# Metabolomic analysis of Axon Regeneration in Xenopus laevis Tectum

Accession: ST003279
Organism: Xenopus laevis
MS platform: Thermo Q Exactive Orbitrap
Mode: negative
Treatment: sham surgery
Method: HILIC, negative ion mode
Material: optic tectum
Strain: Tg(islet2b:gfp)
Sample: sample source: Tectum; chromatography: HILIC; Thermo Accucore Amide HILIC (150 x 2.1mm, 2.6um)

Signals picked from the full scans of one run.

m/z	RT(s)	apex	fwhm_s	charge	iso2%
264.9347	731	5.6e3	5	-	-
192.9284	731	5.4e3	5	-	-
118.9297	731	5.4e3	5	-	-
170.8326	731	5.4e3	9	-	-
178.9424	731	5.4e3	5	-	-
383.1576	731	5.1e3	5	-	-
128.8771	731	4.9e3	5	-	-
206.0126	731	4.8e3	5	-	-
232.9147	731	4.8e3	8	-	-
172.9406	731	4.7e3	7	-	-
183.8478	731	4.7e3	5	-	-
248.8871	731	4.6e3	7	-	-
202.9871	731	4.5e3	5	-	-
223.8493	731	4.4e3	13	-	-
130.9556	731	4.3e3	6	-	-
256.9594	731	4.2e3	5	-	-
262.9030	731	4.1e3	5	-	-
204.7911	731	4.1e3	5	-	-
270.0655	731	4.1e3	13	-	-
89.0232	731	4.1e3	5	-	-
138.8592	731	4.1e3	12	-	-
330.9640	731	4.0e3	9	-	-
182.0220	731	3.9e3	5	-	-
236.0960	731	3.9e3	12	-	-
250.1117	731	3.9e3	10	-	-
172.9935	731	3.8e3	4	-	-
168.8356	731	3.6e3	8	-	-
146.9651	731	3.6e3	14	-	-
305.9635	731	3.6e3	9	-	-
194.9239	731	3.5e3	7	-	-
206.7889	731	3.4e3	12	-	-
179.9022	731	3.4e3	5	-	-
157.8717	731	3.4e3	14	-	-
166.9236	731	3.4e3	12	-	-
421.2272	731	3.4e3	12	-	-
284.0812	731	3.4e3	9	-	-
332.9225	731	3.3e3	8	-	-
171.8704	731	3.2e3	4	-	-
232.1091	731	3.1e3	5	-	-
154.8977	731	3.1e3	9	-	-
193.8152	734	2.1e4	6	-	-
214.1347	734	1.0e4	12	1	-
200.1189	734	1.0e4	7	-	-
162.8347	734	7.4e3	9	-	-
159.8780	734	4.3e3	12	-	-
257.8194	740	3.4e4	4	-	-
193.8151	740	2.0e4	4	-	-
128.9586	740	1.1e4	4	-	-
127.0002	740	1.0e4	5	-	-
84.9500	743	4.7e4	6	-	-
92.0058	743	2.5e4	4	-	-
119.0340	743	1.5e4	6	-	-
93.0067	743	9.3e3	6	-	-
107.9928	743	9.3e3	4	-	-
160.8379	743	7.6e3	12	-	-
92.9268	743	7.1e3	6	-	-
94.9893	743	6.1e3	7	-	-
146.9378	743	4.6e3	12	-	-
137.0083	743	4.1e3	10	-	-
182.8962	743	3.8e3	12	-	-
172.9407	743	3.4e3	12	-	-
203.9469	743	3.3e3	10	-	-
182.8996	743	3.1e3	10	-	-
174.9555	746	2.5e4	6	-	-
180.9725	746	2.5e4	4	-	-
190.9280	746	2.2e4	7	-	-
180.8991	746	1.5e4	5	-	-
172.8673	746	1.4e4	8	-	-
158.9903	746	1.1e4	15	-	-
184.8860	746	1.1e4	9	-	-
136.8610	746	9.9e3	4	-	-
189.9311	746	8.1e3	10	-	-
191.8546	746	7.2e3	8	-	-
186.8831	746	7.2e3	12	-	-
185.8652	746	6.4e3	10	-	-
138.8592	746	6.0e3	20	-	-
126.8800	746	5.8e3	12	-	-
194.9149	746	5.5e3	12	-	-
159.8780	746	5.3e3	12	-	-
170.9436	746	5.2e3	13	-	-
218.9596	746	4.9e3	10	-	-
128.8771	746	4.5e3	10	-	-
179.9022	746	4.1e3	12	-	-
178.9424	746	4.0e3	12	-	-
157.8713	746	3.7e3	8	-	-
231.9317	746	3.7e3	10	-	-
171.8704	746	3.5e3	10	-	-
192.9285	746	3.3e3	10	-	-
161.8750	746	3.1e3	12	-	-
134.8640	749	6.4e4	3	-	-
193.8152	749	4.7e4	4	-	-
205.8394	749	3.7e4	6	-	-
207.8364	749	3.3e4	4	-	-
219.8551	749	3.0e4	3	-	-
221.8523	749	2.8e4	3	-	-
136.8622	749	2.8e4	3	-	-
259.8166	749	2.7e4	3	-	-
286.0813	749	1.9e4	15	-	-
186.1032	749	1.6e4	4	-	-
381.1606	749	1.6e4	4	-	-
248.9607	749	1.3e4	4	-	-
200.1190	749	1.1e4	4	-	-
135.9701	749	1.1e4	7	-	-
214.1347	749	1.0e4	7	-	-
209.8335	749	1.0e4	4	-	-
148.0066	749	9.6e3	8	-	-
140.9119	749	8.7e3	6	-	-
155.8734	749	7.5e3	10	-	-
119.9460	749	7.5e3	9	-	-
316.9483	749	6.1e3	13	-	-
190.8941	749	5.9e3	5	-	-
113.9879	749	5.4e3	12	-	-
173.0845	749	5.2e3	9	-	-
253.8271	749	5.1e3	5	-	-
123.9011	749	4.6e3	13	-	-
116.9275	749	4.4e3	3	-	-
231.0709	749	4.4e3	6	-	-
169.8733	749	4.3e3	7	-	-
258.9163	749	4.3e3	12	-	-
256.9196	749	4.2e3	4	-	-
154.8978	749	4.1e3	12	-	-
164.8992	749	4.0e3	6	-	-
156.0559	749	3.6e3	10	-	-
158.9778	749	3.3e3	9	-	-
162.9816	749	3.1e3	15	-	-
188.8971	750	8.6e3	5	-	-
219.8551	754	6.5e4	5	-	-
221.8522	754	6.3e4	5	-	-
207.8364	754	6.1e4	5	-	-
205.8393	754	6.0e4	5	-	-
187.8605	754	6.0e4	4	-	-
259.8165	754	4.4e4	12	-	-
180.9725	754	3.8e4	5	-	-
189.8576	754	3.7e4	12	-	-
136.8621	754	3.2e4	5	-	-
166.8325	754	3.1e4	5	-	-
163.8388	754	3.0e4	10	-	-
128.9586	754	2.8e4	4	-	-
198.8080	754	2.6e4	6	-	-
127.0003	754	2.4e4	5	-	-
174.9555	754	1.9e4	7	-	-
223.8493	754	1.9e4	13	-	-
381.1605	754	1.8e4	12	1	39
248.9606	754	1.7e4	5	-	-
209.8335	754	1.6e4	4	-	-
214.1347	754	1.5e4	5	-	-
136.8610	754	1.4e4	5	-	-
200.1189	754	1.2e4	5	1	-
186.1032	754	1.2e4	5	-	-
135.9701	754	1.2e4	12	-	-
140.9119	754	9.6e3	5	-	-
155.8734	754	9.5e3	12	-	-
119.9459	754	7.6e3	5	-	-
194.9882	754	7.5e3	5	-	-
170.9435	754	6.9e3	4	-	-
129.9748	754	6.4e3	6	-	-
113.9879	754	6.3e3	6	-	-
236.0960	754	6.1e3	12	-	-
167.9310	754	5.8e3	5	-	-
196.9466	754	5.6e3	16	-	-
250.1118	754	5.3e3	18	-	-
118.9297	754	5.1e3	20	-	-
116.9275	754	4.7e3	12	-	-
264.9349	754	4.5e3	20	-	-
270.0654	754	4.4e3	9	-	-
421.2273	754	4.2e3	16	-	-
203.8441	754	3.5e3	15	-	-
92.0058	757	5.5e4	4	-	-
82.9707	757	5.1e4	4	-	-
92.9268	757	2.2e4	6	-	-
93.0067	757	2.2e4	5	-	-
119.0339	757	2.0e4	8	-	-
439.6847	757	1.9e4	13	-	-
170.8702	757	1.8e4	9	-	-
94.9894	757	1.5e4	12	-	-
188.9713	757	1.1e4	10	-	-
172.8672	757	9.8e3	16	-	-
203.7988	757	9.7e3	10	-	-
228.9940	757	7.2e3	4	-	-
177.8442	757	6.9e3	12	-	-
105.9593	757	6.0e3	13	-	-
284.0811	757	5.9e3	10	-	-
222.0802	757	5.9e3	12	-	-
298.0968	757	5.5e3	16	-	-
88.0028	757	5.4e3	5	-	-
182.0220	757	5.3e3	10	-	-
89.0232	757	4.9e3	8	-	-
445.6759	757	4.8e3	8	-	-
330.9641	757	4.7e3	4	-	-
185.8652	757	3.4e3	8	-	-
126.9349	757	3.3e3	10	-	-
443.6789	760	1.2e4	13	-	-
150.9407	760	6.1e3	16	-	-
467.7161	760	5.0e3	8	-	-
469.7130	760	4.5e3	8	-	-
418.6060	760	3.4e3	8	-	-
134.8642	762	4.6e4	4	-	-
193.8152	762	4.3e4	5	-	-
134.8651	762	3.2e4	3	-	-
441.6817	762	2.2e4	12	-	-
127.0003	762	1.8e4	5	-	-
248.9607	762	1.6e4	4	-	-
159.8444	762	1.1e4	19	-	-
186.1032	762	9.2e3	4	-	-
194.9883	762	7.2e3	4	-	-
262.9764	762	6.4e3	5	-	-
179.8414	762	6.3e3	15	-	-
219.0967	762	6.2e3	5	-	-
316.9483	762	5.4e3	4	-	-
211.0649	762	4.4e3	7	-	-
330.9641	762	4.3e3	5	-	-
232.1091	762	3.5e3	24	-	-
192.9285	762	3.2e3	9	-	-
238.9317	762	3.1e3	10	-	-
80.9736	763	5.6e4	3	-	-
205.8394	763	4.1e4	6	-	-
207.8365	763	3.7e4	5	-	-
187.8606	763	2.9e4	5	-	-
105.0182	763	2.7e4	5	-	-
93.0067	763	5.2e3	4	-	-
82.9529	764	4.9e4	4	-	-
134.8639	769	4.1e4	4	-	-
158.8460	769	1.9e4	4	-	-
135.9701	769	8.9e3	8	-	-
167.9310	769	4.6e3	7	-	-
194.9883	769	4.0e3	8	-	-
132.8669	772	6.5e4	4	-	-
219.8552	772	6.0e4	4	-	-
221.8523	772	5.7e4	4	-	-
235.0837	772	5.6e4	4	-	-
193.8152	772	5.3e4	4	-	-
207.8365	772	4.5e4	4	-	-
205.8394	772	4.2e4	4	-	-
134.8639	772	3.7e4	6	-	-
134.8651	772	2.9e4	6	-	-
92.9268	772	2.0e4	5	-	-
128.9586	772	2.0e4	4	-	-
381.1606	772	1.8e4	4	-	-
136.8622	772	1.8e4	7	-	-
223.8493	772	1.8e4	8	-	-
180.9725	772	1.7e4	7	-	-
93.0067	772	1.4e4	6	-	-
161.8416	772	1.3e4	9	-	-
209.8335	772	1.3e4	7	-	-
94.9239	772	1.2e4	5	-	-
119.0340	772	1.2e4	6	-	-
214.1347	772	1.1e4	4	-	-
162.8417	772	1.1e4	6	-	-
94.9893	772	9.6e3	5	-	-
159.8444	772	9.6e3	6	-	-
127.0003	772	9.6e3	8	-	-
107.9927	772	9.3e3	5	-	-
203.7988	772	8.9e3	3	-	-
164.8386	772	8.6e3	8	-	-
163.8387	772	7.9e3	8	-	-
148.0065	772	7.4e3	6	-	-
140.9119	772	6.6e3	9	-	-
177.8442	772	6.0e3	5	-	-
188.8970	772	5.9e3	8	-	-
228.9940	772	5.4e3	4	-	-
129.9748	772	5.2e3	5	-	-
222.0801	772	5.2e3	8	-	-
174.9555	772	5.0e3	6	-	-
236.0961	772	4.9e3	6	-	-
250.1118	772	4.4e3	5	-	-
155.8734	772	4.4e3	5	-	-
421.2274	772	4.3e3	7	-	-
116.9275	772	3.8e3	6	-	-
196.9465	772	3.2e3	6	-	-
381.1605	778	2.6e4	4	-	-
214.1347	778	1.5e4	5	-	-
286.0812	778	1.5e4	3	-	-
148.0066	778	1.4e4	4	-	-
140.9118	778	1.2e4	3	-	-
128.9585	778	1.1e4	3	-	-
135.9700	778	1.1e4	3	-	-
166.9148	778	1.0e4	6	-	-
82.9706	778	9.5e3	4	-	-
142.9089	778	9.0e3	4	-	-
383.1576	778	8.8e3	4	-	-
173.0845	778	7.8e3	6	-	-
116.9275	778	7.5e3	5	-	-
167.9310	778	7.3e3	5	-	-
228.9940	778	7.1e3	5	-	-
123.9011	778	6.5e3	4	-	-
136.8907	778	5.8e3	8	-	-
168.9119	778	5.3e3	8	-	-
167.8360	778	5.2e3	4	-	-
153.8678	778	4.5e3	13	-	-
169.8331	778	4.4e3	8	-	-
256.9195	778	4.1e3	5	-	-
244.9855	778	3.6e3	5	-	-
218.0933	779	6.2e4	4	1	-
235.0836	779	5.5e4	4	1	-
193.8152	779	5.2e4	4	-	-
134.8640	779	4.4e4	4	-	-
221.8523	779	4.3e4	4	-	-
259.8165	779	4.1e4	6	-	-
205.8393	779	4.1e4	4	-	-
219.8552	779	4.0e4	4	-	-
207.8364	779	3.9e4	4	-	-
441.6817	779	3.1e4	12	-	-
439.6848	779	2.9e4	14	-	-
443.6788	779	1.9e4	14	-	-
136.8622	779	1.9e4	4	-	-
127.0003	779	1.8e4	4	-	-
180.9725	779	1.8e4	4	-	-
161.8415	779	1.5e4	4	-	-
164.8387	779	1.5e4	4	-	-
186.1032	779	1.4e4	4	-	-
158.8460	779	1.4e4	4	-	-
200.1189	779	1.2e4	5	-	-
248.9607	779	1.2e4	4	-	-
209.8335	779	1.2e4	4	-	-
159.8444	779	1.2e4	5	-	-
223.8493	779	1.1e4	4	-	-
437.6879	779	1.1e4	12	-	-
182.0220	779	9.1e3	5	-	-
119.9460	779	9.0e3	4	-	-
187.8606	779	8.1e3	4	-	-
445.6757	779	7.9e3	8	-	-
136.8610	779	6.3e3	4	-	-
102.9557	779	6.0e3	4	-	-
222.0802	779	5.8e3	5	-	-
194.9883	779	5.5e3	4	-	-
236.0960	779	5.5e3	4	-	-
174.9555	779	5.3e3	6	-	-
129.9749	779	5.1e3	6	-	-
170.9436	779	4.9e3	6	-	-
411.6533	779	4.9e3	5	-	-
316.9482	779	4.7e3	4	-	-
189.9312	779	4.3e3	5	-	-
189.8576	779	4.0e3	5	-	-
113.9879	779	3.8e3	5	-	-
330.9641	779	3.4e3	6	-	-
150.9408	779	3.3e3	16	-	-
84.9500	783	5.8e4	7	-	-
92.0058	783	2.9e4	7	-	-
93.0067	783	1.3e4	5	-	-
107.9927	783	1.1e4	4	-	-
137.0083	783	5.6e3	10	-	-
82.9707	786	4.5e4	7	-	-
92.9268	786	1.7e4	7	-	-
94.9239	786	1.1e4	9	-	-
104.9527	786	7.3e3	8	-	-
158.8460	787	8.0e3	10	-	-
140.9119	787	7.8e3	3	-	-
316.9483	787	3.7e3	10	-	-
167.8360	787	3.3e3	12	-	-
127.0003	789	1.4e4	6	-	-
262.9764	789	5.5e3	10	-	-
155.8734	789	4.1e3	10	-	-
132.8659	789	3.1e3	5	-	-
219.8552	791	5.3e4	5	-	-
134.8640	791	5.1e4	8	-	-
207.8365	791	4.3e4	5	-	-
259.8165	791	4.2e4	6	-	-
205.8394	791	4.2e4	9	-	-
134.8651	791	2.8e4	8	-	-
180.9725	791	2.2e4	5	-	-
136.8622	791	1.8e4	9	-	-
162.8416	791	1.7e4	8	-	-
223.8493	791	1.5e4	13	-	-
159.8444	791	1.5e4	9	-	-
209.8335	791	1.4e4	6	-	-
164.8388	791	1.4e4	13	-	-
161.8415	791	1.4e4	12	-	-
248.9606	791	1.3e4	8	-	-
140.9119	791	1.2e4	5	-	-
203.7987	791	1.0e4	8	-	-
135.9701	791	1.0e4	5	-	-
186.1032	791	9.4e3	10	-	-
119.9460	791	8.9e3	13	-	-
421.2272	791	8.3e3	12	-	-
236.0870	791	5.5e3	7	-	-
123.9011	791	5.0e3	5	-	-
196.9466	791	4.8e3	17	-	-
264.9348	791	4.7e3	6	-	-
146.9651	791	4.3e3	7	-	-
238.9316	791	4.1e3	5	-	-
108.9009	791	4.0e3	25	-	-
118.9297	791	3.6e3	22	-	-
279.8670	791	3.5e3	16	-	-
217.8599	791	3.5e3	16	-	-
169.8330	791	3.4e3	8	-	-
265.8512	791	3.2e3	16	-	-
209.0678	792	2.0e4	10	-	-
142.9090	792	6.8e3	14	-	-
167.9311	792	6.4e3	10	-	-
218.0933	793	6.2e4	7	1	-
92.0059	793	4.7e4	4	-	-
92.9268	793	2.9e4	4	-	-
128.9586	793	2.3e4	7	-	-
102.9557	793	2.1e4	4	-	-
94.9894	793	2.0e4	4	-	-
93.0067	793	1.8e4	5	-	-
119.0339	793	1.6e4	7	-	-
94.9239	793	1.6e4	4	-	-
107.9928	793	1.1e4	4	-	-
116.0029	793	7.9e3	5	-	-
